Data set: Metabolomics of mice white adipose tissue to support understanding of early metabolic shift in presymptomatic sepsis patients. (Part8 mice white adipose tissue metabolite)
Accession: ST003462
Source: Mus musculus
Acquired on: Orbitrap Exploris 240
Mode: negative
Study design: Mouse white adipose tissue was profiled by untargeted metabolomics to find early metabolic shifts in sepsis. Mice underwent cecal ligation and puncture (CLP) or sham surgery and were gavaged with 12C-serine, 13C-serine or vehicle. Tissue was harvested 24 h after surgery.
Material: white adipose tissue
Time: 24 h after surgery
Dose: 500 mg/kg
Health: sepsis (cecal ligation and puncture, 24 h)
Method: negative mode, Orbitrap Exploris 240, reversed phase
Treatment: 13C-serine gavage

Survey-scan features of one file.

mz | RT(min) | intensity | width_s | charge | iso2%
376.057 | 4.60 | 7.2e4 | 3 | - | -
455.972 | 4.60 | 5.3e4 | 3 | - | -
187.109 | 4.60 | 5.1e4 | 3 | - | -
366.028 | 4.60 | 5.0e4 | 3 | - | -
342.987 | 4.62 | 3.0e5 | 3 | - | -
540.044 | 4.62 | 2.4e5 | 3 | - | -
359.031 | 4.62 | 2.2e5 | 3 | - | -
200.056 | 4.62 | 2.0e5 | 3 | - | -
336.060 | 4.62 | 1.9e5 | 3 | - | -
405.901 | 4.62 | 1.8e5 | 3 | - | -
383.990 | 4.62 | 1.2e5 | 3 | - | -
488.917 | 4.62 | 1.1e5 | 3 | - | -
302.045 | 4.62 | 1.1e5 | 3 | - | -
385.990 | 4.62 | 9.1e4 | 3 | - | -
390.934 | 4.62 | 8.9e4 | 3 | - | -
332.958 | 4.62 | 8.6e4 | 3 | - | -
331.036 | 4.62 | 8.2e4 | 3 | - | -
407.052 | 4.62 | 8.2e4 | 3 | - | -
375.960 | 4.62 | 7.4e4 | 3 | - | -
487.909 | 4.62 | 6.3e4 | 3 | - | -
359.109 | 4.63 | 6.7e4 | 3 | - | -
364.003 | 4.63 | 6.3e4 | 3 | - | -
103.040 | 4.64 | 2.5e5 | 3 | - | -
329.220 | 4.64 | 9.9e4 | 3 | - | -
129.019 | 4.64 | 7.6e4 | 3 | - | -
115.040 | 4.64 | 6.1e4 | 4 | - | -
429.986 | 4.65 | 2.6e5 | 3 | - | -
276.102 | 4.65 | 1.9e5 | 3 | - | -
428.978 | 4.65 | 8.2e4 | 3 | - | -
575.916 | 4.65 | 7.7e4 | 3 | - | -
398.048 | 4.65 | 5.6e4 | 3 | - | -
336.168 | 4.66 | 5.2e4 | 3 | - | -
259.094 | 4.67 | 8.4e4 | 3 | - | -
207.837 | 4.68 | 1.4e5 | 3 | - | -
180.973 | 4.68 | 1.2e5 | 16 | - | -
205.840 | 4.68 | 1.1e5 | 3 | - | -
393.039 | 4.68 | 9.3e4 | 3 | - | -
182.897 | 4.68 | 8.5e4 | 11 | - | -
358.071 | 4.68 | 7.8e4 | 2 | - | -
396.189 | 4.68 | 6.9e4 | 3 | - | -
153.913 | 4.68 | 5.4e4 | 3 | - | -
379.021 | 4.69 | 9.3e4 | 3 | 1 | -
280.104 | 4.69 | 7.9e4 | 3 | - | -
368.992 | 4.69 | 6.1e4 | 3 | - | -
358.963 | 4.69 | 4.9e4 | 2 | - | -
565.921 | 4.70 | 2.8e5 | 3 | 1 | 22
444.930 | 4.70 | 2.3e5 | 3 | - | -
454.959 | 4.70 | 2.1e5 | 3 | - | -
332.146 | 4.70 | 1.7e5 | 3 | - | -
409.961 | 4.70 | 1.6e5 | 3 | - | -
263.071 | 4.70 | 1.3e5 | 3 | - | -
446.927 | 4.70 | 1.3e5 | 3 | - | -
388.053 | 4.70 | 1.2e5 | 3 | - | -
245.060 | 4.70 | 1.2e5 | 3 | - | -
445.938 | 4.70 | 1.1e5 | 3 | - | -
447.935 | 4.70 | 8.1e4 | 3 | - | -
456.956 | 4.70 | 7.3e4 | 3 | - | -
348.091 | 4.70 | 6.9e4 | 3 | - | -
487.978 | 4.70 | 6.5e4 | 3 | - | -
411.959 | 4.70 | 5.8e4 | 3 | - | -
514.970 | 4.70 | 5.0e4 | 3 | - | -
247.963 | 4.72 | 1.0e5 | 5 | - | -
316.115 | 4.72 | 9.5e4 | 3 | - | -
161.046 | 4.73 | 3.4e5 | 4 | 1 | -
258.182 | 4.73 | 2.2e5 | 3 | - | -
237.934 | 4.73 | 8.4e4 | 7 | - | -
259.962 | 4.73 | 6.8e4 | 3 | - | -
227.905 | 4.73 | 6.1e4 | 6 | - | -
136.910 | 4.74 | 2.6e5 | 10 | - | -
126.881 | 4.74 | 2.5e5 | 10 | - | -
180.900 | 4.74 | 2.3e5 | 11 | - | -
197.902 | 4.74 | 1.8e5 | 10 | - | -
128.878 | 4.74 | 1.8e5 | 9 | - | -
172.868 | 4.74 | 1.4e5 | 10 | - | -
164.836 | 4.74 | 1.4e5 | 11 | - | -
183.848 | 4.74 | 1.2e5 | 5 | - | -
326.830 | 4.74 | 1.0e5 | 5 | - | -
249.934 | 4.74 | 1.0e5 | 3 | - | -
185.845 | 4.74 | 8.2e4 | 5 | - | -
138.907 | 4.74 | 8.1e4 | 10 | - | -
248.887 | 4.74 | 7.9e4 | 5 | - | -
153.900 | 4.74 | 7.6e4 | 4 | - | -
416.252 | 4.74 | 7.0e4 | 3 | - | -
201.088 | 4.74 | 6.7e4 | 3 | - | -
285.909 | 4.74 | 6.5e4 | 5 | - | -
258.916 | 4.74 | 5.5e4 | 10 | - | -
308.864 | 4.74 | 5.4e4 | 11 | - | -
229.874 | 4.75 | 2.2e5 | 5 | - | -
249.091 | 4.75 | 2.2e5 | 3 | - | -
170.871 | 4.75 | 2.1e5 | 10 | - | -
187.861 | 4.75 | 1.3e5 | 5 | - | -
256.955 | 4.75 | 1.1e5 | 5 | - | -
257.914 | 4.75 | 8.3e4 | 9 | - | -
238.858 | 4.75 | 8.3e4 | 5 | - | -
231.871 | 4.75 | 7.8e4 | 4 | - | -
197.890 | 4.75 | 7.5e4 | 5 | - | -
199.899 | 4.75 | 7.0e4 | 5 | - | -
540.811 | 4.75 | 6.7e4 | 2 | - | -
240.855 | 4.75 | 6.0e4 | 5 | - | -
149.887 | 4.75 | 5.0e4 | 6 | - | -
366.029 | 4.76 | 3.6e5 | 3 | - | -
217.866 | 4.76 | 3.5e5 | 5 | - | -
376.057 | 4.76 | 3.3e5 | 3 | 1 | -
127.870 | 4.76 | 3.0e5 | 4 | - | -
137.899 | 4.76 | 2.5e5 | 5 | - | -
292.167 | 4.76 | 2.3e5 | 3 | 1 | -
207.837 | 4.76 | 1.8e5 | 6 | - | -
205.840 | 4.76 | 1.7e5 | 5 | - | -
219.845 | 4.76 | 1.7e5 | 5 | - | -
187.109 | 4.76 | 1.6e5 | 3 | - | -
368.025 | 4.76 | 1.2e5 | 3 | - | -
331.060 | 4.76 | 1.1e5 | 3 | - | -
221.842 | 4.76 | 1.1e5 | 5 | - | -
211.918 | 4.76 | 9.5e4 | 5 | - | -
170.833 | 4.76 | 7.5e4 | 5 | - | -
219.863 | 4.76 | 7.4e4 | 3 | - | -
167.928 | 4.76 | 6.7e4 | 6 | - | -
163.847 | 4.76 | 6.5e4 | 7 | - | -
161.850 | 4.76 | 6.1e4 | 5 | - | -
209.834 | 4.76 | 6.1e4 | 7 | - | -
333.060 | 4.76 | 5.9e4 | 3 | - | -
197.808 | 4.76 | 5.8e4 | 3 | - | -
195.811 | 4.76 | 5.4e4 | 3 | - | -
346.056 | 4.77 | 2.4e5 | 3 | - | -
123.902 | 4.77 | 8.6e4 | 5 | - | -
465.787 | 4.77 | 7.1e4 | 10 | - | -
387.237 | 4.77 | 5.7e4 | 4 | - | -
238.875 | 4.77 | 5.3e4 | 6 | - | -
316.152 | 4.79 | 1.2e5 | 5 | - | -
301.131 | 4.79 | 8.2e4 | 3 | - | -
435.043 | 4.81 | 2.3e5 | 3 | - | -
195.006 | 4.81 | 2.1e5 | 3 | - | -
251.053 | 4.81 | 1.8e5 | 3 | - | -
346.162 | 4.81 | 1.4e5 | 3 | 1 | -
389.037 | 4.81 | 1.2e5 | 3 | - | -
274.141 | 4.81 | 1.2e5 | 3 | - | -
419.966 | 4.81 | 1.2e5 | 3 | - | -
566.905 | 4.81 | 1.0e5 | 3 | 1 | 37
373.173 | 4.81 | 7.1e4 | 3 | - | -
229.039 | 4.81 | 6.9e4 | 3 | - | -
488.962 | 4.81 | 5.2e4 | 3 | - | -
205.035 | 4.81 | 5.1e4 | 3 | - | -
317.099 | 4.82 | 1.3e5 | 3 | - | -
240.099 | 4.82 | 9.0e4 | 2 | - | -
286.189 | 4.83 | 1.4e5 | 3 | - | -
374.157 | 4.84 | 5.8e4 | 3 | - | -
309.109 | 4.86 | 3.2e5 | 3 | - | -
277.086 | 4.86 | 2.8e5 | 4 | 1 | -
384.098 | 4.86 | 2.0e5 | 3 | 1 | -
236.930 | 4.86 | 7.6e4 | 14 | - | -
414.247 | 4.86 | 6.1e4 | 3 | - | -
343.199 | 4.89 | 9.0e4 | 3 | - | -
258.146 | 4.89 | 7.6e4 | 3 | - | -
255.822 | 4.89 | 6.5e4 | 12 | - | -
197.808 | 4.89 | 5.8e4 | 11 | - | -
265.851 | 4.89 | 5.1e4 | 12 | - | -
134.865 | 4.90 | 3.3e5 | 27 | - | -
187.861 | 4.90 | 1.4e5 | 14 | - | -
315.168 | 4.90 | 1.1e5 | 3 | - | -
257.914 | 4.90 | 9.4e4 | 32 | - | -
302.172 | 4.90 | 5.9e4 | 3 | - | -
102.949 | 4.91 | 3.6e5 | 28 | - | -
329.183 | 4.91 | 2.8e5 | 3 | 1 | -
126.881 | 4.91 | 2.4e5 | 9 | - | -
170.871 | 4.91 | 2.4e5 | 14 | - | -
128.878 | 4.91 | 1.5e5 | 14 | - | -
157.872 | 4.91 | 1.5e5 | 27 | - | -
136.863 | 4.91 | 1.3e5 | 27 | - | -
138.907 | 4.91 | 8.8e4 | 14 | - | -
258.916 | 4.91 | 7.9e4 | 13 | - | -
92.920 | 4.91 | 7.2e4 | 12 | - | -
433.188 | 4.91 | 7.1e4 | 2 | - | -
193.877 | 4.91 | 6.9e4 | 13 | - | -
133.907 | 4.91 | 6.1e4 | 8 | - | -
172.830 | 4.91 | 5.0e4 | 14 | - | -
328.828 | 4.91 | 5.0e4 | 13 | - | -
357.225 | 4.92 | 1.7e5 | 3 | - | -
374.157 | 4.92 | 1.1e5 | 3 | - | -
387.225 | 4.92 | 5.1e4 | 5 | - | -
341.060 | 4.93 | 2.9e5 | 3 | - | -
361.961 | 4.93 | 2.4e5 | 2 | - | -
371.990 | 4.93 | 2.4e5 | 2 | - | -
351.932 | 4.93 | 1.7e5 | 2 | - | -
227.067 | 4.93 | 1.5e5 | 3 | - | -
263.044 | 4.93 | 1.0e5 | 2 | - | -
358.047 | 4.93 | 7.8e4 | 3 | - | -
363.958 | 4.93 | 7.6e4 | 3 | - | -
353.929 | 4.94 | 9.8e4 | 3 | - | -
168.836 | 4.94 | 5.1e4 | 14 | - | -
251.104 | 4.95 | 3.2e5 | 3 | - | -
336.859 | 4.95 | 2.9e5 | 14 | 1 | 26
326.830 | 4.95 | 1.4e5 | 12 | 1 | -
396.026 | 4.95 | 1.2e5 | 3 | - | -
385.997 | 4.95 | 1.1e5 | 3 | - | -
302.136 | 4.95 | 8.0e4 | 3 | - | -
395.157 | 4.95 | 7.0e4 | 3 | - | -
637.822 | 4.95 | 6.6e4 | 3 | 2 | -
229.874 | 4.96 | 2.7e5 | 13 | - | -
180.900 | 4.96 | 2.6e5 | 14 | - | -
155.874 | 4.96 | 2.2e5 | 27 | - | -
